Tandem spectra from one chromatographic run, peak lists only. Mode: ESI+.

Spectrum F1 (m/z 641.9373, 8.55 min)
233.1765;0.082
640.4250;0.118
641.9357;1.000

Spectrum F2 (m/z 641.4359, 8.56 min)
641.3545;0.053
641.4374;1.000

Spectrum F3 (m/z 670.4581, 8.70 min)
117.0951;0.061
175.1354;0.046
670.4626;1.000

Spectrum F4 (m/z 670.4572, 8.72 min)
117.0936;0.108
175.1344;0.042
389.2549;0.051
670.4567;1.000

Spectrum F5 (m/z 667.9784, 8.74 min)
117.0937;1.000
175.1353;0.802

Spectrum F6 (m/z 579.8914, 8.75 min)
87.0501;1.000
184.8931;0.296
382.8374;0.210
559.3616;0.296

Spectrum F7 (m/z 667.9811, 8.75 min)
117.0934;0.765
175.1367;0.939
313.2053;1.000

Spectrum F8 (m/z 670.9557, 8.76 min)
175.1407;0.065
669.4362;0.060
670.9601;1.000

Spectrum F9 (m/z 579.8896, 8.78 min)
87.0491;1.000
184.8939;0.775
559.3616;0.714
559.8682;0.357

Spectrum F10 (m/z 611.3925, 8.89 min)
87.0491;0.130
359.2076;0.038
588.8920;0.065
611.3930;1.000

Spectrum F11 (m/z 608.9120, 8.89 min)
87.0506;1.000
184.8929;0.193
588.3895;0.260

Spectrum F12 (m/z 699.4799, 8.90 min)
117.0961;0.106
175.1355;0.041
699.4788;1.000

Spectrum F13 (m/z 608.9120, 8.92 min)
87.0495;1.000
588.3837;0.357
588.8818;0.206

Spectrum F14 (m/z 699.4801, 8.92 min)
175.1355;0.054
184.0788;0.054
186.1253;0.035
233.1778;0.040
699.4775;1.000

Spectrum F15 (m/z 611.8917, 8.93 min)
87.0500;0.290
203.1306;0.096
588.3914;0.085
611.8901;1.000

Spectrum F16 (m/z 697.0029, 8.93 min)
175.1372;1.000
233.1778;0.810
429.2896;0.569

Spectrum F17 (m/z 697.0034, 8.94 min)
175.1342;0.770
233.1783;1.000

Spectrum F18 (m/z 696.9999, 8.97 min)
117.0949;1.000
175.1381;0.516
233.1815;0.723

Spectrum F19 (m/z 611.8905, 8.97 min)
87.0489;0.215
588.3782;0.148
588.8864;0.059
611.8904;1.000

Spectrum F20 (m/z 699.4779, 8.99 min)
117.0930;0.057
175.1366;0.068
331.2097;0.048
699.4764;1.000

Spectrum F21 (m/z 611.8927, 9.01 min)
87.0498;0.326
299.0607;0.102
355.0731;0.325
372.1138;0.119
588.3834;0.228
611.8895;1.000

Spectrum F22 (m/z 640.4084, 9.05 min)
87.0503;0.221
203.1323;0.090
261.1688;0.052
558.7612;0.039
617.4050;0.052
617.9145;0.064
640.4078;1.000

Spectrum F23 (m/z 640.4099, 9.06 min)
87.0496;0.207
341.1972;0.030
617.4027;0.046
640.4092;1.000

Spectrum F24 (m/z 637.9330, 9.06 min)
87.0498;1.000
117.0954;0.277
226.9506;0.166
617.4077;0.172
635.1479;0.589
636.1533;0.265

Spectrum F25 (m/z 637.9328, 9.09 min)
87.0501;1.000
117.0948;0.125
399.2384;0.125
617.4026;0.163
617.9124;0.196
635.1456;0.647
636.1573;0.572

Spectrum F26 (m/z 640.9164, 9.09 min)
87.0494;0.239
359.2104;0.054
417.2454;0.061
617.4043;0.188
617.9105;0.082
618.4128;0.075
640.9125;1.000

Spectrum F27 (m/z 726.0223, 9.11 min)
117.0947;0.943
175.1340;0.815
184.0779;0.716
186.1258;0.436
233.1776;0.697
361.2744;1.000
364.2670;0.592
669.4797;0.370

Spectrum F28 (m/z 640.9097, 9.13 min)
87.0484;0.171
203.1356;0.064
617.4109;0.160
617.9123;0.043
640.9116;1.000

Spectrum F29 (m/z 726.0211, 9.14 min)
117.0962;1.000
146.9858;0.396
175.1318;0.370
233.1740;0.696
361.2732;0.413
679.4556;0.452

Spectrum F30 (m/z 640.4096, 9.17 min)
87.0489;0.167
203.1359;0.050
341.1840;0.043
617.4070;0.076
617.9042;0.100
640.4088;1.000

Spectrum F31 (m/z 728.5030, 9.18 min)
87.0498;0.051
117.0946;0.090
175.1358;0.055
184.0754;0.319
339.2879;0.042
505.3206;0.038
728.4966;1.000

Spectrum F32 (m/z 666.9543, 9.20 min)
87.0498;1.000
203.1291;0.189
646.4286;0.436
646.9246;0.197

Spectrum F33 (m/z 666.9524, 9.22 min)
87.0491;1.000
117.0973;0.146
175.1349;0.132
203.1314;0.322
417.2465;0.098
646.4156;0.196
646.9252;0.171

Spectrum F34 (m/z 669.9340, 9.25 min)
87.0495;0.265
99.0866;0.035
203.1291;0.056
261.1688;0.032
341.1967;0.047
417.2458;0.042
646.4293;0.080
646.9267;0.049
647.4451;0.039
669.9314;1.000

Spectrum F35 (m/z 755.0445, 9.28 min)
87.0490;0.140
117.0944;0.640
146.9844;0.179
175.1382;0.464
184.0777;1.000
233.1752;0.156
573.4901;0.151

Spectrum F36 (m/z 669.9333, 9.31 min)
87.0494;0.278
203.1325;0.047
417.2554;0.048
533.3356;0.047
646.4286;0.084
646.9280;0.083
647.4243;0.046
668.3695;0.041
669.9344;1.000

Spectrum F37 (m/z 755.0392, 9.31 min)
117.0945;0.575
146.9848;0.383
175.1346;0.611
184.0777;1.000
186.1268;0.169
233.1826;0.173
549.4937;0.155
642.7036;0.161
695.4766;0.165
697.4612;0.240

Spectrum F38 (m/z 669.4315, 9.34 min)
87.0505;0.181
203.1306;0.065
646.4256;0.063
646.9305;0.088
669.4316;1.000

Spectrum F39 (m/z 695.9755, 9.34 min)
87.0493;1.000
175.1332;0.161
203.1309;0.300
284.8175;0.135
399.2374;0.160
675.4408;0.147
675.9551;0.200

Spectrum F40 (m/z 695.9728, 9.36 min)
87.0497;1.000
117.0917;0.123
175.1366;0.125
200.1226;0.103
203.1282;0.251
675.4420;0.212
675.9758;0.125

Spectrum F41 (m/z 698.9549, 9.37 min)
87.0508;0.145
145.0891;0.033
200.1202;0.044
203.1279;0.095
417.2435;0.087
533.3225;0.045
675.4452;0.091
675.9575;0.032
676.4489;0.046
698.9527;1.000

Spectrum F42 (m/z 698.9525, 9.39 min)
87.0491;0.222
145.0912;0.026
184.0763;0.026
203.1305;0.055
261.1706;0.031
475.2912;0.035
675.4477;0.078
675.9463;0.037
698.9526;1.000

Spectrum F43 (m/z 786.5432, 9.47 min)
86.1024;0.046
117.0946;0.110
146.9874;0.059
157.1072;0.038
175.1353;0.054
184.0761;1.000
185.0817;0.054
186.1281;0.069
215.1521;0.035
233.1794;0.063
313.2018;0.045
601.5084;0.029
603.5409;0.031
649.5136;0.042
783.1947;0.068
783.5782;0.045
784.5750;0.085
786.5437;0.939

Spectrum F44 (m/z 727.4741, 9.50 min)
81.0370;0.025
87.0491;0.210
145.0930;0.030
184.0768;0.152
203.1310;0.055
341.2014;0.024
417.2515;0.023
475.2926;0.026
704.4666;0.030
704.9689;0.024
707.4517;0.029
727.4727;1.000

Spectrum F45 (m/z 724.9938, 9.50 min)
87.0504;1.000
117.0959;0.134
184.0785;0.081
186.0862;0.075
200.1240;0.167
203.1311;0.313
261.1705;0.198
704.4757;0.137

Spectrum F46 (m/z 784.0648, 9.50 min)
87.0496;0.034
99.0860;0.030
115.0814;0.024
117.0945;0.105
146.9855;0.060
175.1361;0.049
184.0764;1.000
185.0800;0.083
186.1246;0.029
233.1747;0.041
389.2507;0.038
599.5087;0.036
698.9742;0.030
723.4901;0.040

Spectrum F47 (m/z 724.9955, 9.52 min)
81.0361;0.089
87.0495;1.000
88.0535;0.068
145.0886;0.086
175.1364;0.088
184.0748;0.063
203.1274;0.131
233.1765;0.058
261.1728;0.101
341.2009;0.053
361.2730;0.060
417.2485;0.094
475.2862;0.056
591.3661;0.060
704.4736;0.223
704.9773;0.088
707.4572;0.062

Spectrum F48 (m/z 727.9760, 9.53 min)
87.0489;0.236
145.0920;0.024
184.0747;0.169
200.1256;0.039
203.1313;0.070
229.1455;0.024
233.1795;0.020
341.1961;0.033
359.2058;0.042
475.2870;0.026
515.3237;0.020
649.4201;0.021
704.4786;0.047
704.9690;0.022
705.4902;0.030
707.4507;0.022
724.9902;0.025
727.9741;1.000

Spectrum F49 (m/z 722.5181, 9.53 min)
87.0502;1.000
99.0857;0.105
117.0965;0.121
175.1358;0.137
184.0763;0.335
203.1312;0.436
417.2437;0.167
578.5219;0.086
704.4750;0.163
704.9755;0.170

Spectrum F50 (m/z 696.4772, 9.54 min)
87.0495;1.000

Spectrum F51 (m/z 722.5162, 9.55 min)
87.0494;1.000
117.0943;0.090
145.0892;0.115
175.1333;0.094
184.0768;0.414
200.1263;0.082
203.1313;0.335
261.1742;0.116
319.2156;0.062
361.2812;0.090
475.2845;0.064
515.3232;0.066
650.4059;0.062
719.5006;0.101

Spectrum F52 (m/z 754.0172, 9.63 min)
81.0376;0.053
87.0497;1.000
117.0963;0.082
145.0888;0.100
146.9839;0.060
184.0779;0.115
200.1217;0.072
203.1298;0.249
229.1482;0.053
233.1742;0.110
389.3090;0.139
571.4681;0.093
733.9912;0.062

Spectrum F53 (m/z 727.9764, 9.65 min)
87.0489;0.202
184.0767;0.109
203.1302;0.049
417.2490;0.048
725.4971;0.035
727.9742;1.000

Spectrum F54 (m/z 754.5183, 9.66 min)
87.0487;1.000
99.0848;0.089
117.0949;0.149
145.0894;0.121
146.9844;0.069
184.0732;0.103
200.1233;0.074
203.1295;0.229
204.1334;0.059
261.1736;0.093
319.2113;0.077
341.1897;0.079
389.3069;0.116
417.2433;0.060
475.2885;0.064
733.4911;0.152
733.9951;0.067
754.5198;0.108

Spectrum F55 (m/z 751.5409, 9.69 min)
87.0491;1.000
99.0837;0.090
117.0942;0.224
145.0897;0.125
157.1258;0.100
175.1319;0.119
184.0762;0.187
203.1297;0.432
261.1732;0.144
319.2132;0.137
389.3062;0.119
417.2444;0.125
475.2876;0.121
707.4503;0.091
748.4886;0.088
749.4933;0.125

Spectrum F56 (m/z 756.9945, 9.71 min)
81.0371;0.036
87.0487;0.302
88.0517;0.024
145.0898;0.021
146.9864;0.041
184.0762;0.125
200.1237;0.027
203.1303;0.066
261.1707;0.052
399.2395;0.029
417.2552;0.034
475.2913;0.027
533.3334;0.024
591.3736;0.028
707.4569;0.019
733.4919;0.039
754.5289;0.039
756.9933;1.000

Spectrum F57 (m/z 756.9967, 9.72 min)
81.0356;0.025
87.0494;0.323
184.0756;0.228
200.1256;0.037
203.1295;0.067
229.1449;0.018
261.1697;0.040
319.2135;0.022
341.1910;0.030
359.2009;0.023
417.2480;0.037
418.2443;0.020
649.4222;0.030
708.4692;0.021
733.4875;0.057
733.9904;0.030
754.5328;0.029
756.9960;1.000

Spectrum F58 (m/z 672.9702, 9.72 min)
87.0497;0.298
117.0942;0.173
157.1263;0.473
652.4474;0.182
669.4307;0.923
669.9333;1.000
670.4421;0.621

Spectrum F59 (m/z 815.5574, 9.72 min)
117.0953;0.072
175.1344;0.068
184.0758;0.257
233.1821;0.067
291.2228;0.047
621.4120;0.047
627.5309;0.061
812.5414;0.053
813.5870;0.048
815.5598;1.000

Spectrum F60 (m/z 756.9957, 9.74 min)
81.0360;0.022
87.0499;0.337
115.0791;0.020
117.0956;0.029
145.0887;0.038
146.9871;0.025
184.0750;0.215
203.1323;0.079
261.1728;0.032
319.2159;0.018
341.1938;0.021
359.2052;0.025
417.2443;0.038
591.3709;0.023
649.4124;0.024
733.4879;0.048
733.9877;0.025
756.9961;1.000

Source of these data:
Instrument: impact
Study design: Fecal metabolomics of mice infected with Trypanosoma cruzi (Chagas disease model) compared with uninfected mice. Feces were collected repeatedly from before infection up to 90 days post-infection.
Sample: method: LC-MS C18 positive ESI, maXis Impact; run type: pooled QC
Tags: Chagas, fecal, Trypanosoma cruzi
Repository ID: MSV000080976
